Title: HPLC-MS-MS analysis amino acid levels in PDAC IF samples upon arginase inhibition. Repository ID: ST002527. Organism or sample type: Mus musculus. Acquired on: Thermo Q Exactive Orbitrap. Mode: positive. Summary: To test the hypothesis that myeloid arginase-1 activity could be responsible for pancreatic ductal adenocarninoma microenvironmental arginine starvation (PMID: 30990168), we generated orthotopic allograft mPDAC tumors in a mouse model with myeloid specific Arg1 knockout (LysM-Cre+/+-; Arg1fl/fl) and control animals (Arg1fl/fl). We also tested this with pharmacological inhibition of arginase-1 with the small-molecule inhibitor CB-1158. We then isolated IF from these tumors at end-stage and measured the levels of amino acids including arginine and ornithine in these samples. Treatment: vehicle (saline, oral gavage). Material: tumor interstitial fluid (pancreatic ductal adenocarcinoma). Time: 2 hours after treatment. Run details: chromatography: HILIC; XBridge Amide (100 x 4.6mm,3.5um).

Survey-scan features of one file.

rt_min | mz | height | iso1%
8.97 | 192.998 | 1.5e5 | -
8.97 | 154.955 | 1.4e5 | -
9.00 | 151.951 | 7.8e5 | -
9.00 | 182.117 | 6.8e5 | -
9.00 | 247.912 | 6.0e5 | -
9.00 | 163.090 | 4.2e5 | -
9.00 | 320.964 | 3.6e5 | -
9.00 | 201.933 | 3.5e5 | -
9.00 | 386.025 | 3.4e5 | -
9.00 | 121.087 | 2.9e5 | -
9.00 | 437.143 | 2.7e5 | -
9.00 | 282.050 | 2.5e5 | -
9.00 | 138.113 | 2.4e5 | -
9.00 | 389.951 | 2.4e5 | -
9.00 | 345.889 | 2.0e5 | -
9.00 | 252.923 | 1.7e5 | -
9.00 | 249.910 | 1.3e5 | -
9.00 | 307.933 | 1.0e5 | -
9.00 | 202.066 | 1.0e5 | -
9.00 | 139.086 | 1.0e5 | -
9.02 | 203.044 | 8.8e5 | -
9.02 | 194.032 | 7.7e5 | -
9.02 | 394.042 | 6.7e5 | 14
9.02 | 220.072 | 4.3e5 | -
9.02 | 187.966 | 3.9e5 | -
9.02 | 210.940 | 3.7e5 | -
9.02 | 136.932 | 3.2e5 | -
9.02 | 475.099 | 3.1e5 | -
9.02 | 138.919 | 3.0e5 | -
9.02 | 404.926 | 2.4e5 | -
9.02 | 330.963 | 2.2e5 | -
9.02 | 195.977 | 1.7e5 | -
9.02 | 205.119 | 1.7e5 | -
9.02 | 400.029 | 1.6e5 | -
9.02 | 249.928 | 1.4e5 | -
9.02 | 136.920 | 1.4e5 | -
9.02 | 254.012 | 1.4e5 | -
9.02 | 479.899 | 1.4e5 | -
9.02 | 219.917 | 1.3e5 | -
9.02 | 138.931 | 1.2e5 | -
9.02 | 246.004 | 1.2e5 | -
9.02 | 404.036 | 1.1e5 | -
9.02 | 427.040 | 1.1e5 | -
9.02 | 418.941 | 1.1e5 | -
9.02 | 332.961 | 1.0e5 | -
9.02 | 153.949 | 9.6e4 | -
9.02 | 94.052 | 7.1e4 | -
9.05 | 279.938 | 8.4e5 | -
9.05 | 283.945 | 5.2e5 | -
9.05 | 306.949 | 5.2e5 | -
9.05 | 256.028 | 4.4e5 | -
9.05 | 294.929 | 4.3e5 | -
9.05 | 377.915 | 3.8e5 | -
9.05 | 381.922 | 3.6e5 | -
9.05 | 294.987 | 2.6e5 | -
9.05 | 475.892 | 2.2e5 | -
9.05 | 173.021 | 2.2e5 | -
9.05 | 177.088 | 2.2e5 | -
9.05 | 242.997 | 2.1e5 | -
9.05 | 205.082 | 2.1e5 | -
9.05 | 237.978 | 2.1e5 | -
9.05 | 208.013 | 2.1e5 | -
9.05 | 258.028 | 2.0e5 | -
9.05 | 360.149 | 1.9e5 | -
9.05 | 193.998 | 1.9e5 | -
9.05 | 219.067 | 1.8e5 | -
9.05 | 281.936 | 1.8e5 | -
9.05 | 248.896 | 1.7e5 | -
9.05 | 261.928 | 1.5e5 | -
9.05 | 492.019 | 1.4e5 | -
9.05 | 356.988 | 1.4e5 | -
9.05 | 308.947 | 1.3e5 | -
9.05 | 379.913 | 1.3e5 | -
9.05 | 285.943 | 1.2e5 | -
9.05 | 261.027 | 1.0e5 | -
9.05 | 461.937 | 9.7e4 | -
9.05 | 354.004 | 9.5e4 | -
9.05 | 200.987 | 8.4e4 | -
9.05 | 443.866 | 7.7e4 | -
9.05 | 181.209 | 6.8e4 | -
9.05 | 140.917 | 5.7e4 | -
9.07 | 286.888 | 5.2e5 | -
9.07 | 338.976 | 3.5e5 | -
9.07 | 292.882 | 3.3e5 | -
9.07 | 349.991 | 2.8e5 | -
9.07 | 329.965 | 2.6e5 | -
9.07 | 423.981 | 2.3e5 | -
9.07 | 374.826 | 2.3e5 | -
9.07 | 77.926 | 1.9e5 | -
9.07 | 336.872 | 1.7e5 | -
9.07 | 79.992 | 1.6e5 | -
9.07 | 245.115 | 1.6e5 | -
9.07 | 298.053 | 1.5e5 | -
9.07 | 447.968 | 1.4e5 | -
9.07 | 436.953 | 1.3e5 | -
9.07 | 167.965 | 1.3e5 | -
9.07 | 250.930 | 1.2e5 | -
9.07 | 196.952 | 1.2e5 | -
9.07 | 470.805 | 1.2e5 | -
9.07 | 427.942 | 1.0e5 | -
9.07 | 180.871 | 8.9e4 | -
9.07 | 434.849 | 6.4e4 | -
9.09 | 248.932 | 8.8e5 | -
9.09 | 165.966 | 8.0e5 | -
9.09 | 74.078 | 7.7e5 | -
9.09 | 372.828 | 6.8e5 | -
9.09 | 264.927 | 6.5e5 | -
9.09 | 310.847 | 6.0e5 | -
9.09 | 246.917 | 5.7e5 | -
9.09 | 96.928 | 5.0e5 | -
9.09 | 334.873 | 4.7e5 | -
9.09 | 196.961 | 4.4e5 | -
9.09 | 362.904 | 4.2e5 | -
9.09 | 210.872 | 3.9e5 | -
9.09 | 416.855 | 3.1e5 | -
9.09 | 191.982 | 2.2e5 | -
9.09 | 276.118 | 2.0e5 | -
9.09 | 116.891 | 2.0e5 | -
9.09 | 152.022 | 1.9e5 | -
9.09 | 257.933 | 1.8e5 | -
9.09 | 432.851 | 1.4e5 | -
9.09 | 79.987 | 1.3e5 | -
9.09 | 205.961 | 1.3e5 | -
9.09 | 212.852 | 1.1e5 | -
9.09 | 490.883 | 1.1e5 | -
9.09 | 169.974 | 1.1e5 | -
9.09 | 215.031 | 1.1e5 | -
9.09 | 83.222 | 9.0e4 | -
9.12 | 168.949 | 6.9e5 | -
9.12 | 434.866 | 5.0e5 | -
9.12 | 406.826 | 3.8e5 | -
9.12 | 381.078 | 3.6e5 | -
9.12 | 284.872 | 3.1e5 | -
9.12 | 124.923 | 2.8e5 | -
9.12 | 392.905 | 2.6e5 | -
9.12 | 222.899 | 2.5e5 | -
9.12 | 408.823 | 2.4e5 | -
9.12 | 266.925 | 1.7e5 | -
9.12 | 263.943 | 1.6e5 | -
9.12 | 212.870 | 1.6e5 | -
9.12 | 460.881 | 1.6e5 | -
9.12 | 384.865 | 1.4e5 | -
9.12 | 364.902 | 1.4e5 | -
9.12 | 288.886 | 1.4e5 | -
9.12 | 236.902 | 1.4e5 | -
9.12 | 314.074 | 1.2e5 | -
9.12 | 419.034 | 1.2e5 | -
9.12 | 418.853 | 1.2e5 | -
9.12 | 312.844 | 1.1e5 | -
9.12 | 316.817 | 1.1e5 | -
9.12 | 280.865 | 9.8e4 | -
9.12 | 365.948 | 9.2e4 | -
9.12 | 192.906 | 8.2e4 | -
9.12 | 164.935 | 7.3e4 | -
9.14 | 437.011 | 2.8e5 | -
9.14 | 136.950 | 2.2e5 | -
9.14 | 138.933 | 2.0e5 | -
9.14 | 167.954 | 1.5e5 | -
9.14 | 182.888 | 1.3e5 | -
9.14 | 361.941 | 1.2e5 | -
9.14 | 136.197 | 8.2e4 | -
9.16 | 292.875 | 8.4e5 | -
9.16 | 356.855 | 6.2e5 | -
9.16 | 136.947 | 5.2e5 | -
9.16 | 339.034 | 4.1e5 | -
9.16 | 136.959 | 3.8e5 | -
9.16 | 418.892 | 3.3e5 | -
9.16 | 400.881 | 3.2e5 | -
9.16 | 165.988 | 3.1e5 | -
9.16 | 169.995 | 2.8e5 | -
9.16 | 390.852 | 2.8e5 | -
9.16 | 276.908 | 2.7e5 | -
9.16 | 270.914 | 2.5e5 | -
9.16 | 137.000 | 2.4e5 | -
9.16 | 136.923 | 2.3e5 | -
9.16 | 318.899 | 2.1e5 | -
9.16 | 488.829 | 1.6e5 | -
9.16 | 376.931 | 1.6e5 | -
9.16 | 236.041 | 1.5e5 | -
9.16 | 392.850 | 1.4e5 | -
9.16 | 306.938 | 1.4e5 | -
9.16 | 263.964 | 1.3e5 | -
9.16 | 193.982 | 1.1e5 | -
9.16 | 139.915 | 1.1e5 | -
9.16 | 180.966 | 7.3e4 | -
9.19 | 340.881 | 7.9e5 | -
9.19 | 204.927 | 7.0e5 | -
9.19 | 320.915 | 5.3e5 | -
9.19 | 248.953 | 4.5e5 | -
9.19 | 463.081 | 4.5e5 | -
9.19 | 162.899 | 4.2e5 | -
9.19 | 232.959 | 3.9e5 | -
9.19 | 294.873 | 3.9e5 | -
9.19 | 222.939 | 3.8e5 | -
9.19 | 346.930 | 3.1e5 | -
9.19 | 120.961 | 3.1e5 | -
9.19 | 230.943 | 3.1e5 | -
9.19 | 216.014 | 3.0e5 | -
9.19 | 304.902 | 2.5e5 | -
9.19 | 136.957 | 2.2e5 | -
9.19 | 482.885 | 2.2e5 | -
9.19 | 268.899 | 1.4e5 | -
9.19 | 313.991 | 1.2e5 | -
9.19 | 194.966 | 1.1e5 | -
9.19 | 206.926 | 1.0e5 | -
9.21 | 78.956 | 7.1e5 | -
9.21 | 330.956 | 5.3e5 | -
9.21 | 384.907 | 4.6e5 | -
9.21 | 225.025 | 4.3e5 | -
9.21 | 422.883 | 3.7e5 | -
9.21 | 202.958 | 3.7e5 | -
9.21 | 84.911 | 3.5e5 | -
9.21 | 304.942 | 3.2e5 | -
9.21 | 187.070 | 2.9e5 | -
9.21 | 302.926 | 2.5e5 | -
9.21 | 402.918 | 2.4e5 | -
9.21 | 374.878 | 2.4e5 | -
9.21 | 278.955 | 2.4e5 | -
9.21 | 466.911 | 2.2e5 | -
9.21 | 323.060 | 2.2e5 | -
9.21 | 122.945 | 2.1e5 | -
9.21 | 365.105 | 1.9e5 | -
9.21 | 163.991 | 1.8e5 | -
9.21 | 98.000 | 1.5e5 | -
9.21 | 458.878 | 1.5e5 | -
9.21 | 254.940 | 1.5e5 | -
9.21 | 194.899 | 1.4e5 | -
9.21 | 428.933 | 1.3e5 | -
9.21 | 75.235 | 1.3e5 | -
9.21 | 290.964 | 1.1e5 | -
9.21 | 198.085 | 9.4e4 | -
9.24 | 324.907 | 9.4e5 | -
9.24 | 180.987 | 8.8e5 | -
9.24 | 156.042 | 8.6e5 | -
9.24 | 126.022 | 5.7e5 | -
9.24 | 98.919 | 5.5e5 | -
9.24 | 368.933 | 5.1e5 | -
9.24 | 132.077 | 5.1e5 | -
9.24 | 358.904 | 4.5e5 | -
9.24 | 149.993 | 4.1e5 | -
9.24 | 278.899 | 4.0e5 | -
9.24 | 225.083 | 4.0e5 | -
9.24 | 406.909 | 3.8e5 | -
9.24 | 280.091 | 3.5e5 | -
9.24 | 178.059 | 3.5e5 | -
9.24 | 450.936 | 3.4e5 | -
9.24 | 178.925 | 3.2e5 | -
9.24 | 170.032 | 2.4e5 | -
9.24 | 412.959 | 2.2e5 | -
9.24 | 447.108 | 2.1e5 | -
9.24 | 288.928 | 2.1e5 | -
9.24 | 207.998 | 2.0e5 | -
9.24 | 135.977 | 1.9e5 | -
9.24 | 326.905 | 1.7e5 | -
9.24 | 192.039 | 1.7e5 | -
9.24 | 360.901 | 1.7e5 | -
9.24 | 360.958 | 1.6e5 | -
9.24 | 86.909 | 1.6e5 | -
9.24 | 152.975 | 1.5e5 | -
9.24 | 150.014 | 1.5e5 | -
9.24 | 178.024 | 1.5e5 | -
9.24 | 176.008 | 1.3e5 | -
9.24 | 191.040 | 1.3e5 | -
9.24 | 154.021 | 1.3e5 | -
9.24 | 203.074 | 1.2e5 | -
9.26 | 314.982 | 7.3e5 | -
9.26 | 232.980 | 5.2e5 | -
9.26 | 424.933 | 3.9e5 | -
9.26 | 106.950 | 3.3e5 | -
9.26 | 440.907 | 3.1e5 | -
9.26 | 488.912 | 1.8e5 | -
9.26 | 313.998 | 1.8e5 | -
9.26 | 146.925 | 1.4e5 | -
9.26 | 180.922 | 1.3e5 | -
9.26 | 378.068 | 1.3e5 | -
9.26 | 109.076 | 9.4e4 | -
9.28 | 188.953 | 7.0e5 | -
9.28 | 342.930 | 4.9e5 | -
9.28 | 262.925 | 4.1e5 | -
9.28 | 265.111 | 4.0e5 | -
9.28 | 105.004 | 3.1e5 | -
9.28 | 216.984 | 2.4e5 | -
9.28 | 104.979 | 2.1e5 | -
9.28 | 272.954 | 1.9e5 | -
9.28 | 426.931 | 1.9e5 | -
9.28 | 75.057 | 1.6e5 | -
9.28 | 238.966 | 1.6e5 | -
9.28 | 299.983 | 1.6e5 | -
9.28 | 121.016 | 9.6e4 | -
9.28 | 310.931 | 9.3e4 | -
9.28 | 120.950 | 9.2e4 | -
9.28 | 91.742 | 9.1e4 | -
9.31 | 352.959 | 7.8e5 | -
9.31 | 209.051 | 3.5e5 | -
9.31 | 472.939 | 3.0e5 | -
9.31 | 396.985 | 2.9e5 | -
9.31 | 286.952 | 2.7e5 | -
9.31 | 262.897 | 2.0e5 | -
9.31 | 71.242 | 2.0e5 | -
9.31 | 120.972 | 1.4e5 | -
9.31 | 344.900 | 1.3e5 | -
9.31 | 369.005 | 1.1e5 | -
9.31 | 183.083 | 1.1e5 | -
9.33 | 434.962 | 5.5e5 | -
9.33 | 284.985 | 4.2e5 | -
9.33 | 67.248 | 4.0e5 | -
9.33 | 200.040 | 2.7e5 | -
9.33 | 344.928 | 2.0e5 | -
9.35 | 246.923 | 4.0e5 | -
9.35 | 328.926 | 3.3e5 | -
9.35 | 142.938 | 2.9e5 | -
9.35 | 478.988 | 2.2e5 | -
9.35 | 180.894 | 2.1e5 | -
9.35 | 271.960 | 1.3e5 | -
9.35 | 266.952 | 1.2e5 | -
9.35 | 138.026 | 1.1e5 | -
9.35 | 178.993 | 9.2e4 | -
9.38 | 284.009 | 1.6e5 | -
9.38 | 183.965 | 1.4e5 | -
9.38 | 236.951 | 1.0e5 | -
9.40 | 186.983 | 8.5e5 | -
9.40 | 134.019 | 8.0e5 | -
9.40 | 164.920 | 5.8e5 | -
9.40 | 146.024 | 2.7e5 | -
9.40 | 410.929 | 2.2e5 | -
9.40 | 285.056 | 2.0e5 | -
9.40 | 492.931 | 1.8e5 | -
9.40 | 256.987 | 1.5e5 | -
9.40 | 274.989 | 1.5e5 | -
9.40 | 246.032 | 1.0e5 | -
9.40 | 62.486 | 6.6e4 | -
9.43 | 105.032 | 4.7e5 | -
9.43 | 105.004 | 4.2e5 | -
9.43 | 146.012 | 2.7e5 | -
9.43 | 120.003 | 2.5e5 | -
9.43 | 216.022 | 2.3e5 | -
9.43 | 300.012 | 1.9e5 | -
9.43 | 351.244 | 1.7e5 | -
9.43 | 373.057 | 1.5e5 | -
9.45 | 186.980 | 5.4e5 | -
9.45 | 67.248 | 5.4e5 | -
9.45 | 228.983 | 2.3e5 | -
9.45 | 80.993 | 2.2e5 | -
9.45 | 229.140 | 2.1e5 | -
9.45 | 186.973 | 1.9e5 | -
9.45 | 64.029 | 6.8e4 | -
9.47 | 146.025 | 3.0e5 | -
9.47 | 162.050 | 2.9e5 | -
9.47 | 272.006 | 2.9e5 | -
9.47 | 269.030 | 2.7e5 | -
9.47 | 64.012 | 1.4e5 | -
9.47 | 62.486 | 9.7e4 | -
9.47 | 146.039 | 8.5e4 | -
9.47 | 123.971 | 8.1e4 | -
9.49 | 268.978 | 9.1e5 | -
9.49 | 160.034 | 3.3e5 | -
9.49 | 350.755 | 1.7e5 | -
9.49 | 350.959 | 1.5e5 | -
9.49 | 350.928 | 1.4e5 | -
9.49 | 104.493 | 1.0e5 | -
9.52 | 162.951 | 7.5e5 | -
9.52 | 146.013 | 3.3e5 | -
9.52 | 298.024 | 3.2e5 | -
9.52 | 492.959 | 2.3e5 | -
9.52 | 64.020 | 1.6e5 | -
9.52 | 380.027 | 1.3e5 | -
9.54 | 350.978 | 7.5e5 | -
9.54 | 268.974 | 5.5e5 | -
9.54 | 268.832 | 3.4e5 | -
9.54 | 149.018 | 1.3e5 | -
9.57 | 67.248 | 5.7e5 | -
9.57 | 147.016 | 1.9e5 | -
9.57 | 108.250 | 1.8e5 | -
9.57 | 123.003 | 1.7e5 | -
9.57 | 244.052 | 1.5e5 | -
9.59 | 490.962 | 8.8e5 | -
9.59 | 156.042 | 8.2e5 | -
9.59 | 296.065 | 7.7e5 | -
9.59 | 463.014 | 4.9e5 | -
9.59 | 176.066 | 3.6e5 | -
9.59 | 255.986 | 3.3e5 | -
9.59 | 176.029 | 3.0e5 | -
9.59 | 87.749 | 2.6e5 | -
9.59 | 78.031 | 2.2e5 | -
9.59 | 206.039 | 2.2e5 | -
9.59 | 164.029 | 2.0e5 | -
9.59 | 136.006 | 1.9e5 | -
9.59 | 75.057 | 1.6e5 | -
9.59 | 111.091 | 1.5e5 | -
9.59 | 76.479 | 8.3e4 | -
9.62 | 164.948 | 3.0e5 | -
9.62 | 433.043 | 2.4e5 | -
9.62 | 119.058 | 1.1e5 | -
9.62 | 274.990 | 1.1e5 | -
9.64 | 268.970 | 2.5e5 | -
9.66 | 187.016 | 2.0e5 | -
9.66 | 97.076 | 8.1e4 | -
9.68 | 136.048 | 2.7e5 | -
9.68 | 64.021 | 1.6e5 | -
9.68 | 146.925 | 7.5e4 | -
